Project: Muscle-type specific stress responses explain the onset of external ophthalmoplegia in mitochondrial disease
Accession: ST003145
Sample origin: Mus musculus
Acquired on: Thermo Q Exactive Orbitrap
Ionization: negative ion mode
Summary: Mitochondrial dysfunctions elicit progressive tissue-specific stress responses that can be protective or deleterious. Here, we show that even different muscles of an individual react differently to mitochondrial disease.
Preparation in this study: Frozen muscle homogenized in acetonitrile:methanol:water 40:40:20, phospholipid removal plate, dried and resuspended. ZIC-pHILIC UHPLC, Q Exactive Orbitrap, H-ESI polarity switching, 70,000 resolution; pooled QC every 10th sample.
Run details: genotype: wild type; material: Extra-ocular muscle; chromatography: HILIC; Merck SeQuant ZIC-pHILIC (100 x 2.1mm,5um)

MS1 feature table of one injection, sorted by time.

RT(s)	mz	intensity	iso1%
580	99.046	2.7e5	-
580	125.001	2.5e5	-
581	246.057	3.4e5	-
581	161.046	1.7e5	-
581	98.974	1.6e5	-
581	228.000	1.3e5	-
582	103.040	2.5e5	-
582	245.114	1.8e5	-
582	130.023	1.6e5	-
583	165.041	2.2e6	-
583	173.093	1.3e6	-
583	179.056	8.0e5	-
583	220.119	4.0e5	-
583	236.078	3.7e5	-
583	152.872	2.6e5	-
583	191.068	2.5e5	-
585	139.985	3.5e6	-
585	272.054	5.8e5	-
585	348.087	3.9e5	-
585	143.071	2.8e5	-
585	274.051	2.2e5	-
585	157.051	1.9e5	-
585	131.035	1.4e5	-
586	145.014	1.3e6	-
586	260.114	2.4e5	-
586	214.996	1.7e5	-
587	141.980	3.8e5	-
587	129.092	2.2e5	-
588	60.988	1.4e6	-
588	185.013	2.4e5	-
588	193.027	2.0e5	-
589	383.114	1.1e6	14
589	73.030	2.6e5	-
589	131.046	2.1e5	-
590	311.296	2.4e5	-
593	199.001	8.0e5	-
593	116.036	2.7e5	-
594	572.081	2.6e6	21
594	166.975	2.5e5	-
595	297.244	2.3e5	-
596	285.536	1.1e6	-
596	664.119	2.5e5	-
596	241.217	2.2e5	-
597	429.127	2.4e6	19
599	290.088	3.4e5	-
600	542.069	4.4e5	-
600	171.103	2.0e5	-
602	87.009	7.3e5	-
602	59.985	2.8e5	-
602	199.170	2.0e5	-
603	308.099	2.2e6	16
603	125.001	5.7e5	-
603	61.012	3.5e5	-
603	123.902	2.9e5	-
603	89.003	2.2e5	-
604	217.048	3.3e5	-
604	131.035	3.3e5	-
604	213.078	2.9e5	-
604	159.066	2.7e5	-
604	60.955	2.6e5	-
604	189.077	2.4e5	-
607	195.051	3.9e6	8
607	157.037	2.4e6	-
607	61.006	2.3e6	-
607	211.001	5.2e5	-
607	91.649	1.8e5	-
608	299.054	8.0e5	-
608	203.092	3.7e5	-
609	185.082	3.8e5	-
609	318.077	2.2e5	-
610	159.066	1.2e6	-
610	397.159	7.4e5	-
610	479.237	6.8e5	-
610	149.023	3.3e5	-
610	285.271	3.2e5	-
611	181.072	1.5e6	-
611	240.112	4.0e5	-
614	60.988	1.5e6	-
614	90.972	4.1e5	-
615	165.040	2.6e6	-
616	364.130	4.7e5	-
616	300.130	3.7e5	-
616	161.057	3.2e5	-
617	209.030	8.5e5	-
617	187.061	4.3e5	-
617	60.022	2.0e5	-
618	94.981	8.9e5	-
618	306.087	3.2e5	-
618	119.035	1.7e5	-
620	72.009	5.1e5	-
620	189.077	2.4e5	-
622	59.997	2.4e5	-
623	165.019	2.7e6	9
623	60.981	2.0e6	-
623	60.021	2.6e5	-
624	149.987	3.1e6	-
624	124.001	1.2e6	-
624	121.030	9.4e5	-
625	156.013	3.4e5	-
625	316.035	2.3e5	-
625	171.139	2.1e5	-
627	79.957	2.5e6	-
628	124.002	2.6e6	-
629	123.999	8.8e5	-
630	61.005	2.8e6	-
630	545.037	9.2e5	-
630	812.591	5.5e5	-
631	60.981	3.8e6	-
631	55.452	5.2e5	-
631	252.021	4.6e5	-
631	249.125	4.3e5	-
632	125.007	4.8e6	-
632	124.044	2.8e6	-
632	596.085	7.3e5	-
632	721.102	5.4e5	-
632	420.023	4.6e5	-
634	124.004	4.7e6	-
634	79.957	4.4e6	-
634	631.142	7.6e5	-
634	134.047	2.2e5	-
635	471.071	4.1e6	15
635	749.085	3.5e6	26
635	318.096	3.1e6	11
635	381.110	3.1e6	15
635	668.057	3.0e6	21
635	125.963	2.1e6	-
635	418.027	1.9e6	-
635	793.074	1.5e6	-
635	811.591	7.3e5	-
635	795.070	4.5e5	-
635	69.343	2.5e5	-
636	543.041	4.8e6	17
636	93.973	2.1e6	-
636	506.125	9.1e5	-
636	123.000	7.3e5	-
636	256.095	3.3e5	-
636	91.649	2.5e5	-
637	374.037	3.7e6	11
637	83.495	3.0e6	-
637	125.004	2.6e6	-
637	171.006	2.2e6	-
637	293.012	1.4e6	-
637	169.993	5.9e5	-
637	197.022	3.7e5	-
637	189.077	3.6e5	-
637	253.014	2.9e5	-
638	124.012	3.3e6	13
638	124.015	8.7e5	-
638	683.666	3.5e5	-
638	81.953	2.8e5	-
639	60.981	1.2e6	-
639	250.020	8.8e5	-
639	787.120	4.1e5	-
639	113.025	3.4e5	-
640	124.011	3.1e6	-
640	123.970	2.3e6	-
640	174.017	2.0e6	-
642	300.040	3.1e6	-
642	124.016	7.1e5	-
642	632.119	6.3e5	-
642	540.054	4.1e5	-
642	59.997	2.8e5	-
643	505.106	4.8e6	14
643	630.123	3.2e6	-
643	304.071	1.8e6	-
643	662.103	1.2e6	-
643	755.140	9.0e5	-
643	316.035	3.5e5	-
643	59.985	3.1e5	-
643	103.015	2.3e5	-
644	556.107	6.6e5	-
644	638.174	3.9e5	-
644	687.178	2.9e5	-
645	131.001	2.9e6	-
645	636.178	1.8e6	-
645	380.092	1.5e6	-
645	263.009	1.4e6	-
645	767.249	4.7e5	-
645	173.045	3.3e5	-
645	165.041	3.0e5	-
646	71.014	9.1e5	-
646	642.232	6.2e5	-
646	162.049	3.5e5	-
647	255.077	4.5e6	-
647	152.535	2.7e6	11
647	188.057	2.3e6	-
647	568.216	9.2e5	-
647	101.025	9.0e5	-
647	127.051	5.4e5	-
647	119.035	4.7e5	-
647	130.056	4.6e5	-
647	693.234	4.2e5	-
647	59.025	2.8e5	-
649	517.216	1.7e6	-
649	145.051	1.5e6	-
649	648.287	1.3e6	23
649	179.056	8.2e5	-
649	773.304	7.2e5	-
650	310.126	4.5e6	13
650	523.270	1.6e6	28
